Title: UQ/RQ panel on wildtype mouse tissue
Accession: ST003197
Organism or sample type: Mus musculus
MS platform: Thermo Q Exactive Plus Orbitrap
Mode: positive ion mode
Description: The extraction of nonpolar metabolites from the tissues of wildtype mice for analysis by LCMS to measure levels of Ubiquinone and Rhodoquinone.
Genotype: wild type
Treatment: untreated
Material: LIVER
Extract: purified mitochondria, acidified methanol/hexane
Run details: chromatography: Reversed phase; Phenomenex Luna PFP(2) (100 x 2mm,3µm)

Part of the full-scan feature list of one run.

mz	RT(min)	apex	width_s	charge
936.725	5.77	2.1e4	4	-
832.600	5.78	1.9e4	12	-
957.665	5.79	3.1e4	9	-
612.507	5.80	1.9e4	50	-
688.526	5.81	3.2e4	9	1
601.515	5.81	2.4e4	15	1
872.748	5.81	2.0e4	3	-
975.803	5.81	1.9e4	9	-
939.716	5.82	2.2e4	7	-
762.564	5.82	1.9e4	14	-
887.705	5.82	1.9e4	6	-
796.526	5.82	1.9e4	21	-
783.563	5.82	1.8e4	6	-
976.833	5.82	1.7e4	10	-
974.819	5.83	2.7e4	11	-
645.497	5.83	1.8e4	9	-
636.668	5.84	5.8e4	5	1
679.483	5.84	2.7e4	19	-
622.625	5.84	2.5e4	9	1
621.629	5.84	2.0e4	14	-
698.428	5.84	2.0e4	6	-
739.505	5.84	2.0e4	22	-
768.546	5.84	1.9e4	28	-
751.537	5.84	1.8e4	7	-
753.505	5.84	1.7e4	9	-
642.507	5.85	2.8e4	9	-
767.532	5.85	2.4e4	25	-
977.749	5.85	2.0e4	14	-
793.578	5.85	2.0e4	13	-
605.415	5.85	1.9e4	36	-
993.707	5.85	1.8e4	10	-
623.505	5.85	1.6e4	10	1
610.626	5.90	5.5e4	13	1
868.723	5.90	3.8e4	4	-
885.693	5.90	3.1e4	40	-
732.555	5.90	2.1e4	9	-
882.777	5.90	2.1e4	5	-
764.522	5.90	1.9e4	19	-
791.543	5.90	1.9e4	3	-
886.713	5.90	1.7e4	7	-
887.715	5.90	1.6e4	17	-
908.794	5.91	4.5e4	5	-
930.695	5.91	2.5e4	5	-
861.688	5.91	2.1e4	6	-
723.516	5.91	1.9e4	4	-
773.444	5.92	2.5e4	12	-
862.680	5.92	2.1e4	2	-
810.570	5.93	3.4e4	5	-
881.653	5.93	2.1e4	6	-
938.723	5.93	2.0e4	4	-
649.432	5.93	1.9e4	12	-
840.660	5.93	1.9e4	6	-
874.788	5.93	1.8e4	7	-
783.566	5.94	1.7e4	4	-
818.729	5.95	2.8e4	6	1
934.666	5.95	2.6e4	4	-
823.681	5.95	1.9e4	4	1
907.668	5.96	4.0e4	52	-
890.803	5.96	3.4e4	10	-
792.588	5.96	2.8e4	8	-
767.540	5.96	1.9e4	5	-
839.639	5.96	1.8e4	10	-
629.501	5.96	1.8e4	17	-
638.651	5.97	2.0e4	10	-
866.668	5.98	4.7e4	10	-
959.677	5.98	2.9e4	7	1
887.548	5.98	2.6e4	4	-
880.761	5.98	1.7e4	14	-
813.626	5.98	1.6e4	10	-
899.795	5.99	4.6e4	5	-
934.657	5.99	3.1e4	4	-
939.741	5.99	2.7e4	6	-
936.702	5.99	2.2e4	7	-
853.745	5.99	2.1e4	12	-
601.513	5.99	1.7e4	14	-
780.544	6.00	2.3e4	54	-
669.423	6.00	2.2e4	62	-
611.618	6.00	2.0e4	10	-
782.153	6.00	1.9e4	6	1
864.776	6.00	1.9e4	9	-
748.554	6.00	1.9e4	9	-
961.682	6.02	1.9e4	20	-
751.517	6.02	1.9e4	9	-
779.151	6.03	5.5e4	6	1
787.615	6.03	3.1e4	9	-
937.719	6.04	5.0e4	12	-
935.683	6.04	4.9e4	10	1
912.715	6.04	3.7e4	25	-
931.691	6.04	3.0e4	4	-
884.685	6.04	2.9e4	19	-
759.575	6.04	2.8e4	24	-
807.566	6.04	2.4e4	12	-
938.734	6.04	2.3e4	11	-
881.635	6.04	2.3e4	10	-
956.725	6.04	2.2e4	6	-
773.444	6.04	2.2e4	3	-
811.574	6.04	2.1e4	33	-
682.490	6.04	2.0e4	23	-
744.570	6.04	1.9e4	10	1
863.623	6.04	1.9e4	7	-
889.667	6.04	1.9e4	3	-
775.576	6.04	1.8e4	16	-
939.735	6.05	3.9e4	11	1
930.709	6.05	2.4e4	6	-
774.580	6.05	1.9e4	17	-
771.642	6.06	4.2e4	12	1
908.787	6.06	4.1e4	5	-
885.682	6.07	2.4e4	4	-
952.833	6.08	1.6e4	6	-
752.638	6.09	4.8e4	6	1
987.696	6.09	2.0e4	8	-
636.551	6.10	3.7e4	3	-
730.556	6.10	1.9e4	6	-
714.596	6.11	3.2e4	10	-
733.550	6.11	2.1e4	6	-
905.777	6.11	2.0e4	4	-
764.526	6.11	2.0e4	8	-
739.513	6.11	1.8e4	13	-
937.708	6.12	2.4e4	4	-
793.587	6.12	2.1e4	12	-
979.766	6.12	1.7e4	3	-
787.604	6.13	2.5e4	45	-
773.447	6.13	2.1e4	7	-
636.572	6.14	4.3e4	2	-
974.817	6.14	3.3e4	15	1
884.782	6.14	2.2e4	7	-
732.547	6.14	2.0e4	6	-
926.800	6.14	1.7e4	9	-
691.608	6.15	1.8e4	15	-
884.760	6.15	1.7e4	8	-
809.581	6.15	1.7e4	62	-
665.593	6.16	5.0e4	20	-
613.555	6.16	3.8e4	16	-
912.704	6.16	2.6e4	4	-
876.693	6.16	2.4e4	4	-
730.567	6.16	2.2e4	20	-
960.686	6.16	2.0e4	10	-
939.715	6.16	2.0e4	9	-
882.669	6.16	1.8e4	10	-
881.653	6.16	1.8e4	4	-
649.427	6.16	1.7e4	7	1
858.765	6.17	2.4e4	5	-
863.721	6.17	1.9e4	2	-
690.616	6.18	2.6e4	9	-
767.529	6.18	1.9e4	14	-
959.684	6.19	3.0e4	18	-
742.623	6.19	2.2e4	12	-
613.542	6.20	4.5e4	6	-
947.736	6.21	2.2e4	4	-
627.579	6.24	3.1e4	20	-
780.541	6.24	2.3e4	9	-
881.656	6.24	2.1e4	2	-
753.515	6.24	2.0e4	50	-
605.411	6.24	1.9e4	4	-
662.609	6.24	1.6e4	38	-
611.586	6.25	5.1e4	9	-
678.602	6.25	3.6e4	18	1
688.525	6.25	3.3e4	253	-
653.591	6.25	3.1e4	22	-
679.477	6.25	3.0e4	30	-
976.835	6.25	2.5e4	10	1
661.490	6.25	1.8e4	4	-
681.621	6.26	4.1e4	29	-
871.731	6.26	2.3e4	7	-
956.757	6.26	2.3e4	13	-
796.528	6.26	2.1e4	12	-
656.614	6.26	1.9e4	29	-
938.724	6.26	1.9e4	7	-
979.768	6.27	2.2e4	5	-
980.800	6.27	1.8e4	4	-
623.505	6.27	1.7e4	14	-
871.575	6.28	5.7e4	7	1
934.700	6.28	2.8e4	15	-
649.535	6.28	2.5e4	6	-
792.573	6.28	2.4e4	10	-
774.594	6.28	2.2e4	7	-
748.552	6.28	2.0e4	28	-
693.484	6.28	1.9e4	3	-
892.665	6.28	1.8e4	7	-
601.477	6.29	1.7e4	6	-
636.589	6.30	4.9e4	12	1
750.522	6.30	2.7e4	22	-
820.595	6.30	1.8e4	24	1
622.611	6.30	1.7e4	12	-
655.609	6.31	5.1e4	40	-
808.576	6.31	1.9e4	14	-
926.817	6.32	2.6e4	9	-
628.603	6.32	2.5e4	38	-
609.610	6.32	2.0e4	10	-
783.570	6.32	1.7e4	40	-
786.608	6.33	3.6e4	5	-
939.710	6.33	2.3e4	3	-
738.505	6.33	2.2e4	8	-
788.618	6.33	2.2e4	23	-
908.690	6.33	2.0e4	9	-
661.499	6.33	1.8e4	6	-
602.594	6.33	1.8e4	19	-
677.470	6.33	1.7e4	14	-
817.471	6.33	1.6e4	9	-
810.564	6.34	3.1e4	28	-
732.557	6.34	2.4e4	38	-
619.428	6.34	1.6e4	18	-
915.730	6.35	3.5e4	4	-
931.705	6.35	2.8e4	4	1
744.576	6.35	1.7e4	58	-
644.498	6.36	4.3e4	204	-
609.600	6.36	2.1e4	32	-
734.746	6.36	1.9e4	7	-
748.546	6.36	1.8e4	19	-
792.591	6.37	1.6e4	4	-
855.758	6.39	2.6e4	9	-
880.769	6.39	2.5e4	5	-
601.515	6.39	2.3e4	8	-
650.433	6.39	2.1e4	9	-
911.689	6.40	5.3e4	4	-
825.701	6.40	3.9e4	7	1
786.603	6.40	3.7e4	30	-
870.709	6.40	3.4e4	12	-
912.710	6.40	3.1e4	25	-
962.695	6.40	2.8e4	9	-
811.563	6.40	1.9e4	5	-
605.612	6.40	1.7e4	47	-
820.743	6.41	4.0e4	7	1
954.852	6.41	2.0e4	6	-
635.463	6.42	2.9e4	20	-
751.534	6.42	2.0e4	33	-
661.495	6.42	1.8e4	9	-
637.609	6.42	1.8e4	4	-
901.821	6.44	4.0e4	7	-
658.508	6.44	2.8e4	9	-
807.574	6.44	1.7e4	19	-
941.692	6.45	2.8e4	7	-
963.695	6.45	2.1e4	14	1
730.557	6.45	1.9e4	4	-
923.762	6.46	4.7e4	20	-
841.669	6.46	4.3e4	11	1
759.580	6.46	2.2e4	15	-
939.702	6.46	2.0e4	6	-
865.664	6.46	1.9e4	6	-
608.602	6.47	2.6e4	21	-
629.502	6.47	1.8e4	30	-
738.520	6.48	2.5e4	12	-
750.522	6.48	2.5e4	36	-
647.458	6.48	1.7e4	4	-
836.578	6.48	1.7e4	9	1
883.669	6.49	3.4e4	57	1
892.679	6.49	2.4e4	13	-
649.438	6.49	2.2e4	23	-
653.607	6.49	2.1e4	6	-
785.589	6.49	2.0e4	7	-
619.426	6.49	1.8e4	10	-
721.501	6.49	1.6e4	15	-
684.655	6.50	1.8e4	6	-
767.531	6.51	2.3e4	23	-
661.508	6.51	2.1e4	14	1
793.584	6.51	2.1e4	17	1
810.572	6.52	3.2e4	5	-
648.631	6.53	5.3e4	37	1
774.586	6.53	1.7e4	36	-
621.441	6.54	3.5e4	125	-
624.601	6.54	3.2e4	39	-
881.636	6.54	3.1e4	8	-
957.743	6.54	2.6e4	10	-
782.568	6.54	2.3e4	14	-
796.529	6.54	2.2e4	11	-
759.574	6.54	2.1e4	45	-
645.507	6.54	2.0e4	30	-
792.581	6.54	1.9e4	9	-
788.897	6.54	1.8e4	23	1
751.523	6.54	1.7e4	8	-
914.759	6.54	1.7e4	6	-
611.589	6.55	4.4e4	22	-
730.564	6.55	2.4e4	18	-
682.492	6.55	1.8e4	25	-
952.840	6.57	4.9e4	12	1
987.712	6.57	3.3e4	9	1
976.834	6.57	2.1e4	9	-
738.506	6.57	1.8e4	7	1
927.834	6.58	3.0e4	9	-
600.612	6.58	1.6e4	7	-
686.429	6.59	3.8e4	30	-
642.499	6.59	2.1e4	6	-
622.618	6.60	4.0e4	28	-
817.467	6.60	1.6e4	33	-
726.458	6.61	2.2e4	24	-
961.693	6.62	3.0e4	23	1
835.584	6.62	2.5e4	35	1
753.518	6.62	1.8e4	23	-
689.523	6.62	1.7e4	83	-
865.721	6.63	4.1e4	7	-
748.555	6.63	1.7e4	6	-
881.676	6.64	5.1e4	6	-
907.688	6.64	4.4e4	9	1
886.803	6.64	3.1e4	8	1
626.589	6.64	2.0e4	6	-
623.619	6.65	2.0e4	38	-
780.550	6.65	1.7e4	18	-
860.775	6.66	4.8e4	7	1
866.728	6.66	3.7e4	6	-
834.757	6.66	2.0e4	8	-
839.723	6.66	1.7e4	6	-
782.567	6.67	1.8e4	41	-
883.673	6.69	3.9e4	36	-
882.680	6.69	2.9e4	4	-
892.694	6.70	2.5e4	9	-
637.596	6.70	1.9e4	4	-
880.632	6.71	5.0e4	20	-
618.628	6.71	2.8e4	44	-
665.629	6.71	2.7e4	28	-
661.499	6.72	1.8e4	9	-
934.703	6.72	1.8e4	11	-
601.465	6.72	1.7e4	6	-
931.756	6.73	1.7e4	5	-
881.641	6.74	2.6e4	5	-
652.630	6.76	3.6e4	25	-
976.835	6.76	3.1e4	9	1
865.668	6.76	2.1e4	35	-
773.430	6.76	2.0e4	8	-
997.768	6.76	1.9e4	7	-
809.573	6.76	1.6e4	8	-
751.526	6.78	2.3e4	10	-
791.556	6.78	1.7e4	4	-
956.763	6.79	2.2e4	6	1
762.563	6.79	2.0e4	42	-
664.625	6.80	5.6e4	30	-
778.684	6.80	2.1e4	7	1
708.644	6.80	2.0e4	39	-
653.632	6.80	1.6e4	15	-
698.659	6.81	5.3e4	33	1
885.692	6.81	3.2e4	61	-
892.682	6.81	3.0e4	11	-
642.371	6.81	2.9e4	32	-
918.698	6.81	2.8e4	14	-
915.680	6.81	2.7e4	34	-
631.540	6.81	2.6e4	11	-
649.435	6.81	2.3e4	6	-
936.710	6.81	2.3e4	11	-
605.416	6.81	2.1e4	24	-
806.574	6.81	2.1e4	17	-
773.448	6.81	2.0e4	8	1
942.698	6.81	2.0e4	6	-
934.688	6.81	1.9e4	7	-
841.670	6.81	1.9e4	25	-
811.582	6.81	1.9e4	18	-
761.593	6.81	1.9e4	18	-
967.691	6.81	1.8e4	18	-
969.718	6.81	1.7e4	6	-
863.622	6.81	1.7e4	27	-
731.483	6.82	1.7e4	13	-
788.609	6.86	2.4e4	26	-
773.435	6.86	2.0e4	2	-
677.469	6.86	1.7e4	5	-
964.712	6.87	3.8e4	14	1
963.712	6.87	3.7e4	11	-
719.551	6.88	1.6e4	7	2
661.503	6.89	2.0e4	22	-
645.503	6.89	1.8e4	15	-
939.702	6.90	5.0e4	17	-
601.515	6.90	4.2e4	10	1
604.608	6.90	3.6e4	52	-
767.531	6.90	1.9e4	37	-
877.813	6.91	4.2e4	10	-
633.643	6.93	2.3e4	35	1
748.552	6.93	1.9e4	49	-
773.447	6.93	1.7e4	25	-
899.727	6.94	3.4e4	7	-
642.513	6.94	2.8e4	148	-
631.627	6.94	2.2e4	55	-
649.445	6.94	2.1e4	15	-
686.538	6.94	2.0e4	6	-
730.564	6.94	2.0e4	59	-
811.571	6.94	1.8e4	12	-
617.471	6.94	1.7e4	70	-
853.171	6.95	3.1e4	7	1
940.700	6.95	2.4e4	14	-
886.713	6.95	2.1e4	5	-
934.699	6.95	1.7e4	23	-
650.439	6.95	1.6e4	15	-
631.541	6.96	2.2e4	10	-
723.514	6.96	1.9e4	9	-
855.171	6.98	2.1e4	9	1
945.731	6.98	2.0e4	6	-
834.575	6.98	1.7e4	8	-
647.466	6.98	1.6e4	38	-
931.779	6.99	5.9e4	15	1
827.720	6.99	3.7e4	9	-
843.694	6.99	3.3e4	7	1
750.522	6.99	2.6e4	39	-
957.791	6.99	2.6e4	12	1
822.760	6.99	2.5e4	7	1
649.636	6.99	2.1e4	12	-
874.261	6.99	2.0e4	10	1
710.663	6.99	1.9e4	32	-
677.481	6.99	1.9e4	18	-
948.742	7.00	3.5e4	26	-
710.512	7.00	2.2e4	47	-
973.759	7.01	2.5e4	14	-
822.766	7.01	2.3e4	6	-
886.700	7.01	1.9e4	17	-
899.747	7.01	1.8e4	10	-
